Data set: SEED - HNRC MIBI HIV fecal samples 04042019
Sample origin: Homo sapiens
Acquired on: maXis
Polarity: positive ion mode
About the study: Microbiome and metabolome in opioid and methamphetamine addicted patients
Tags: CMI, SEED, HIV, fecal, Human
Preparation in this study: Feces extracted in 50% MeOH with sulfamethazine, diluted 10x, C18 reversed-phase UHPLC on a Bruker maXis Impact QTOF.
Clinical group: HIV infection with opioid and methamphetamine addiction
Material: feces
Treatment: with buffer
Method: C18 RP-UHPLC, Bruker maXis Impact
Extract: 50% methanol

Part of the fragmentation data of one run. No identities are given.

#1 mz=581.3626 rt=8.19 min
243.1194|36
301.2090|125
302.2105|22
522.3221|22
579.3525|19
581.3649|999

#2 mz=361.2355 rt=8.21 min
333.2487|38
361.2341|999

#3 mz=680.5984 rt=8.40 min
327.2263|44
678.5837|104
680.5974|999

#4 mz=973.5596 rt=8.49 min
537.3424|50
538.3410|35
862.5074|12
973.5548|999

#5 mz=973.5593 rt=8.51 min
133.0838|29
155.0982|24
537.3411|65
973.5563|999

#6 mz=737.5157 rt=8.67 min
233.1887|62
234.1979|44
734.4489|46
737.5149|999

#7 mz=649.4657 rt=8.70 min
89.0626|36
216.9239|22
226.2536|36
268.2744|31
277.2096|30
546.8362|51
547.3405|23
645.8717|23
645.9088|50
646.3987|135
646.8994|117
647.4117|56
649.4656|999

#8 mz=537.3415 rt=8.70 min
109.1011|30
142.0268|138
147.1155|44
161.1343|26
215.1802|19
217.1956|26
282.2792|40
397.3806|82
398.3848|26
537.3405|999

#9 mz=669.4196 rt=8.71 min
263.0985|22
637.3902|21
667.4014|48
667.9033|45
669.4171|999

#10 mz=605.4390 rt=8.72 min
233.1874|43
298.2355|48
601.8658|29
602.3734|181
602.8705|48
603.3895|63
603.8768|58
605.4397|999

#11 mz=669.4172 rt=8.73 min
177.0966|21
637.3775|21
667.4078|30
667.9127|29
669.4192|999

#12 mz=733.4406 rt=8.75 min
89.0585|27
133.0838|37
165.0907|21
177.1100|28
233.1908|42
277.2153|52
333.1996|24
339.2679|44
363.1793|25
399.2351|28
408.2071|21
414.3022|25
703.4329|37
703.9291|38
730.4755|23
730.9904|26
731.4642|45
733.4398|999

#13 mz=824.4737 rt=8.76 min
133.0857|21
147.0819|21
177.1070|19
233.1908|53
266.2609|17
277.2185|92
451.2303|24
566.5536|93
567.5601|28
757.4792|33
792.4710|28
792.9723|31
801.4933|35
802.5024|20
821.5583|185
821.9973|57
822.5565|122
824.4750|999

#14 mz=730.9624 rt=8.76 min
133.0847|696
215.0646|572
229.1983|565
233.1890|999
277.2121|606
306.2930|586
339.2662|737
357.2780|641
414.3026|544
430.2918|723
431.2987|531
703.4307|779
727.4144|730
729.4240|668
730.9633|696

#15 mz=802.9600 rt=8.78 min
121.0640|19
147.0798|21
165.0883|23
177.1113|21
233.1884|66
234.1941|21
277.2156|44
713.4459|38
714.4362|21
757.4751|34
758.4775|23
770.4707|25
770.9714|22
799.5311|17
799.9821|56
800.4764|38
800.9878|33
802.9625|999

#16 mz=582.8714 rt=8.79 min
254.2073|29
299.1383|112
480.7981|47
481.2945|29
481.7997|24
580.3596|82
580.8547|46
581.3657|999
582.8710|521

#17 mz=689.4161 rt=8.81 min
121.0658|12
133.0871|10
165.0906|15
233.1880|37
277.2143|20
311.1842|14
333.1974|12
355.2149|13
357.2796|16
451.2260|13
668.5690|11
686.5873|13
686.9368|14
687.4438|11
687.4899|13
687.5912|12
687.9039|14
689.4163|999

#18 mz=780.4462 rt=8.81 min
121.0644|17
133.0848|25
165.0892|26
233.1887|65
234.1928|25
277.2170|57
357.2778|32
625.3899|17
669.4164|23
713.4459|36
748.4520|24
757.4731|51
758.4700|23
777.5282|126
777.9701|33
778.4702|30
778.5268|58
780.4468|999

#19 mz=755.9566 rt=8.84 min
89.0602|207
133.0882|265
147.0801|363
165.0928|220
177.1139|227
233.1908|815
277.2158|999
581.3607|207
669.4134|354
713.4368|500
714.4023|161
714.4461|310
726.4553|269
726.9436|190
752.5622|305
753.4879|200
753.5492|614
755.9570|548

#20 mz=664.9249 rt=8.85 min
133.0840|367
147.0787|186
165.0892|139
177.1143|208
209.1157|186
233.1908|297
234.1949|165
277.2141|622
311.6866|133
333.1960|199
407.2033|127
522.4902|513
523.4850|252
524.5020|999
525.5158|279
637.3911|152
661.4197|179
662.5881|396

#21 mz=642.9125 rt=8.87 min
121.0644|859
148.0820|354
165.0906|365
233.1885|984
234.1938|428
277.2134|999
278.2161|446
311.1825|752
333.2000|597
355.2107|682
408.2174|324
418.2213|332
451.2337|579
507.2843|284
615.8853|295
640.3926|332
641.3752|538

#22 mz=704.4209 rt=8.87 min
133.0823|33
134.0915|35
147.0806|38
162.0714|34
165.0907|31
233.1873|115
277.2118|80
278.2216|27
306.2815|58
357.2833|31
407.2061|28
451.2285|63
452.2210|35
623.3738|49
667.3999|30
669.4235|49
670.4111|27
704.4191|999

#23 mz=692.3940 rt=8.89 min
121.0638|10
147.0786|11
149.0951|14
233.1878|50
277.2160|35
407.2067|21
451.2322|14
581.3666|17
625.3979|24
626.3932|12
660.4191|11
660.9131|14
669.4229|36
670.4216|18
689.4164|30
689.9183|45
690.4207|19
692.3947|999

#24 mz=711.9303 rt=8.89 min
89.0603|264
121.0658|354
133.0862|237
147.0772|180
165.0905|218
233.1906|788
277.2156|999
407.1958|165
537.3336|284
581.3545|234
625.3939|400
669.4166|590
670.4213|263
682.4156|408
682.9136|301
694.5741|332
709.4938|206
711.9308|337

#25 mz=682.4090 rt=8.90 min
121.0643|41
165.0919|28
216.9210|21
233.1880|118
277.2148|61
363.1825|30
407.2024|61
451.2274|32
495.2570|28
623.3776|48
625.3869|51
645.3944|32
645.8970|34
668.5641|48
669.4182|86
670.4115|29
680.4249|30
682.4069|999

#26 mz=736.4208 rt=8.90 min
121.0656|28
133.0847|70
163.1124|28
177.1117|52
233.1911|116
277.2154|94
414.2970|36
415.3069|45
669.4118|36
692.3963|103
692.8948|114
693.3933|57
704.4396|26
713.4469|31
714.4473|32
733.5002|36
733.9414|41
736.4213|999

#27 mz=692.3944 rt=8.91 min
121.0637|12
133.0844|15
165.0900|21
233.1898|58
234.1931|15
277.2147|36
355.2631|14
407.1982|13
493.3174|11
537.3382|13
581.3600|14
625.3998|31
660.4068|22
660.9067|22
669.4230|48
670.4198|16
689.9156|14
692.3940|999

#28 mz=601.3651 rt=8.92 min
89.0583|7
121.0641|14
147.0786|9
164.0083|10
165.0900|10
233.1894|32
234.1944|11
266.2871|6
277.2151|17
278.2183|7
287.1437|7
311.1848|6
333.1995|6
407.2116|8
553.2656|7
598.4464|11
599.4586|8
601.3632|999

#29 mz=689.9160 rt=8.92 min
89.0603|220
121.0624|291
133.0858|230
147.0791|268
165.0923|201
233.1893|841
234.1939|172
277.2180|999
537.3453|185
581.3643|189
625.3910|575
626.4031|148
660.3982|428
660.9067|250
668.5633|186
669.4176|666
670.4229|434
689.9133|257

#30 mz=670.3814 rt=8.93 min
89.0596|9
121.0639|16
147.0799|13
165.0918|12
233.1888|41
277.2154|28
407.2041|10
451.2279|10
537.3422|13
581.3682|23
625.3940|40
626.3928|19
638.3983|19
638.9023|10
667.3974|15
667.9076|13
668.4009|12
670.3813|999

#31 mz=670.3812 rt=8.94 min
121.0636|14
147.0782|10
165.0900|14
233.1885|47
277.2152|29
451.2289|9
493.3157|13
519.3251|9
538.3457|9
581.3657|20
625.3914|43
626.3998|18
638.3956|18
638.8955|20
651.4191|10
667.9005|16
668.4108|12
670.3812|999

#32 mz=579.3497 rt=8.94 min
119.0836|7
121.0635|16
133.0809|7
147.0823|9
165.0924|8
233.1885|19
277.2151|16
278.2159|6
289.1700|7
321.2396|6
375.3130|6
407.2024|7
451.2331|7
465.2029|6
523.2827|7
551.3198|8
553.2573|5
579.3492|999

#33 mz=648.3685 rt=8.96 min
121.0633|17
133.0854|10
147.0799|19
165.0901|10
233.1889|48
277.2141|25
407.2016|14
449.2925|10
493.3141|21
537.3394|19
581.3665|27
616.3845|22
625.3937|46
626.4013|14
645.3901|16
645.8864|18
646.3857|11
648.3679|999

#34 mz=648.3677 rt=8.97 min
121.0646|22
133.0847|10
147.0799|15
165.0906|12
233.1887|66
234.1966|13
271.1505|12
277.2173|29
407.2057|18
449.2870|15
493.3155|20
537.3410|15
581.3674|25
582.3726|15
625.3924|53
626.3981|20
645.3889|11
648.3680|999

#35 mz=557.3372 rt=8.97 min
120.9656|8
121.0636|17
133.0868|10
183.1007|7
184.8860|10
233.1888|27
234.1905|8
241.1032|10
277.2162|11
355.0678|12
463.2692|14
501.2723|16
551.3121|12
557.3365|999

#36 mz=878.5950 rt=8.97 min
254.2110|24
255.2148|14
298.2377|6
299.2419|8
675.4561|6
857.6223|7
858.6135|7
878.5968|999

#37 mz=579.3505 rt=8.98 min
91.0530|31
121.0623|50
133.0847|43
147.0777|32
149.0953|23
184.8923|28
209.1178|35
233.1913|52
277.2153|36
579.3514|999

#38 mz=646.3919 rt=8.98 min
89.0607|254
121.0624|195
133.0836|504
147.0801|399
149.0989|290
163.1083|248
165.0891|197
233.1904|966
277.2174|562
308.3048|215
493.3116|324
537.3431|231
563.3660|228
581.3657|542
616.8851|329
617.3880|228
625.3895|999
626.3965|365

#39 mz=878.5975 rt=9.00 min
254.2134|22
255.2139|13
299.2394|5
675.4509|5
857.6230|12
875.5695|6
878.5978|999

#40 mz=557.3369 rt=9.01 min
121.0663|28
147.0805|41
149.0936|29
165.0901|35
184.8856|41
223.0638|33
233.1891|56
277.2169|34
557.3365|999

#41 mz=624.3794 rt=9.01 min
393.9699|25
455.9879|22
475.9938|26
477.9901|37
540.0071|115
558.0175|32
622.0289|999

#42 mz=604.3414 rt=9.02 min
121.0654|21
147.0805|12
165.0919|10
233.1914|28
277.2140|16
407.2042|9
449.2913|19
493.3117|29
537.3412|47
538.3489|16
548.2707|10
572.3575|10
573.3585|9
581.3655|66
582.3715|12
601.3624|17
601.8701|15
604.3417|999

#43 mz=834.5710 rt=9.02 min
254.2117|15
255.2148|10
814.5961|6
834.5703|999

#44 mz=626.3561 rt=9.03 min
164.9196|38
223.0641|26
233.1885|52
277.2139|36
382.3491|42
394.9765|33
477.9912|32
478.9922|37
493.3231|27
541.0081|77
559.0123|47
581.3672|46
594.3795|27
622.0292|41
623.0327|930
624.0351|237
624.5728|728
626.3571|999

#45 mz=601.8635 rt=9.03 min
121.0629|232
133.0858|407
147.0805|204
165.0889|271
233.1893|999
234.1949|263
277.2180|668
278.2173|195
449.2921|502
493.3155|514
494.3163|232
519.3350|205
537.3350|368
548.2869|209
572.3605|175
581.3697|800
582.3630|319
599.4645|234

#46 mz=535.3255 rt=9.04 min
233.1901|137
281.2943|89
282.2775|332
283.2849|77
299.3101|96
397.3818|104
495.3001|880
496.3118|168
535.3236|999

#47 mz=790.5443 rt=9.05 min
254.2101|13
255.2134|6
790.5441|999

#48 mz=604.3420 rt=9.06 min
121.0656|18
133.0845|14
164.0089|25
233.1900|57
277.2173|27
449.2906|23
493.3136|35
519.3456|14
537.3409|37
581.3644|103
582.3667|27
604.3412|999

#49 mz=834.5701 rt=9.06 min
254.2082|12
255.2135|12
299.2371|6
361.2305|7
581.3661|6
631.4063|6
663.4491|5
814.6033|7
830.5364|7
831.5656|5
834.5710|999

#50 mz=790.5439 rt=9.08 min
254.2100|9
770.5668|6
788.6794|7
790.5450|999

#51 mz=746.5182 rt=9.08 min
746.3659|6
746.5184|999

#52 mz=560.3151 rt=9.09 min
121.0642|40
149.0974|26
149.1339|26
164.0096|29
277.2150|23
278.2176|23
284.8179|24
449.2804|36
493.3117|53
494.3167|30
537.3405|52
538.3344|56
539.3519|27
560.3156|999

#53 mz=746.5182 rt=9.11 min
254.2122|9
746.5191|999

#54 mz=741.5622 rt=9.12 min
164.9209|44
165.0933|49
233.1904|38
254.2116|999
255.2137|115
277.2154|38
298.2377|233
299.2432|38
386.2886|63
430.2380|66
542.3704|196
543.3751|105
612.4066|38
724.5368|237
725.5444|108
726.5480|32
738.5479|30
739.4791|512

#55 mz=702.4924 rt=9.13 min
449.2932|5
702.4913|999

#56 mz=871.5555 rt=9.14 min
226.2515|19
268.2767|30
871.5540|999

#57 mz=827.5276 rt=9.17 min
69.0338|7
188.0993|9
216.9229|7
221.1150|7
268.2754|14
566.5516|23
567.5608|17
715.4598|7
827.5273|999

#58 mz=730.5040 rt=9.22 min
266.2858|12
308.3032|9
319.2595|11
335.2242|10
337.2589|20
412.2866|17
452.2759|32
453.2813|12
454.2937|10
567.4991|13
655.4736|10
668.5611|11
670.4369|10
727.4963|9
727.5339|13
730.5008|999

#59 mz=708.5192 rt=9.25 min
145.1013|195
149.1299|165
213.1621|131
215.1750|113
227.1407|227
245.1537|236
309.2562|999
310.2602|224
319.2403|145
337.2523|758
338.2548|150
355.2641|771
356.2643|153
412.2845|260
413.2906|103
430.2967|490
431.2971|138
708.5126|143

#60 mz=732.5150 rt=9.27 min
277.2101|38
412.2858|62
427.3134|46
428.3230|37
436.2735|51
437.2932|62
669.4190|31
669.5656|38
714.5002|146
715.5208|89
729.5379|36
730.4339|36
730.4999|865
732.5175|999

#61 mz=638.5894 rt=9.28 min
184.8862|18
254.2068|17
355.2659|28
382.3486|65
383.3517|35
494.4934|146
495.4948|68
496.4983|15
599.4023|16
601.4119|21
635.4424|14
636.5729|57
638.5869|999

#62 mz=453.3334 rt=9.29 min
80.9456|49
184.8884|83
187.0362|999
188.0409|100
198.1821|36
450.2885|271
451.2909|111
453.3379|101

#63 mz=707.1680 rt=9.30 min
145.1019|82
149.1300|46
223.0614|57
227.1406|46
301.0616|69
309.2575|244
337.2516|124
355.2636|157
356.0728|115
356.2643|66
357.0704|123
361.0304|54
412.2803|61
428.2803|70
430.2939|84
431.2990|48
705.4804|58
707.1696|999

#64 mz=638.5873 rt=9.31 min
355.2605|11
382.3448|69
383.3515|40
494.4944|72
495.4910|26
496.4986|10
601.4149|30
602.4182|14
635.4600|11
636.4556|11
636.5736|175
638.5862|999

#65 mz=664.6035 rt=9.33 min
133.0832|16
277.2161|19
341.0192|15
359.0292|10
382.3484|81
383.3484|13
662.4682|17
662.5805|106
664.6038|999

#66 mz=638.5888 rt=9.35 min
322.1859|6
324.2074|6
355.2638|6
380.3296|7
382.3458|53
383.3512|18
494.4948|49
495.4911|22
601.4225|15
602.4178|9
635.4600|12
636.4725|17
636.5714|158
638.5885|999

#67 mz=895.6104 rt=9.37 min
227.2020|52
228.2027|33
891.6484|27
893.5333|27
895.6142|999

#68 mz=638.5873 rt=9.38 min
184.8897|7
293.1465|6
380.3311|10
382.3428|43
383.3514|13
494.4958|38
495.4989|19
548.4288|6
599.3988|6
601.4219|24
635.4600|17
636.4656|9
636.5695|137
638.5873|999

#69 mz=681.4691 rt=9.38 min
167.0550|22
309.3010|17
326.3054|43
327.3055|18
414.2980|23
521.5101|18
536.5027|19
537.5097|73
538.5171|434
539.5248|143
540.5306|34
623.4062|32
624.4072|28
678.5244|31
678.5902|43
679.4458|17
679.5591|20
681.4698|999

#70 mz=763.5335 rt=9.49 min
184.0723|7
227.1999|18
228.2080|12
265.2533|12
355.2628|7
760.4742|7
761.5769|10
763.5342|999

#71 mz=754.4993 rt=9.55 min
89.0605|13
133.0855|14
227.2011|34
233.1926|20
357.2748|61
358.2802|29
405.2607|13
419.2585|15
474.2613|32
475.2543|15
719.5244|70
720.5289|21
721.5064|11
751.5127|13
752.5333|29
754.4980|999

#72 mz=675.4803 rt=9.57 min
161.1310|9
215.1790|13
235.1684|9
249.1781|8
261.1824|9
265.2539|15
283.2620|9
311.2690|10
339.2711|20
357.2780|145
358.2824|39
359.2853|8
395.2601|8
536.5025|22
538.5195|29
672.4329|8
673.4886|10
675.4810|999

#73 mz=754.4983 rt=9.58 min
163.1486|55
275.1958|52
278.2190|37
323.2698|63
357.2762|341
358.2856|99
359.2867|69
361.2299|37
414.2904|34
470.2833|40
476.2729|138
477.2808|73
683.3910|41
719.5153|81
751.4984|86
752.5427|286
754.4986|999

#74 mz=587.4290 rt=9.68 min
249.1812|10
266.2945|8
284.2948|7
475.3033|6
548.5397|14
549.5410|8
558.0179|12
584.3684|13
585.3618|7
587.4289|999
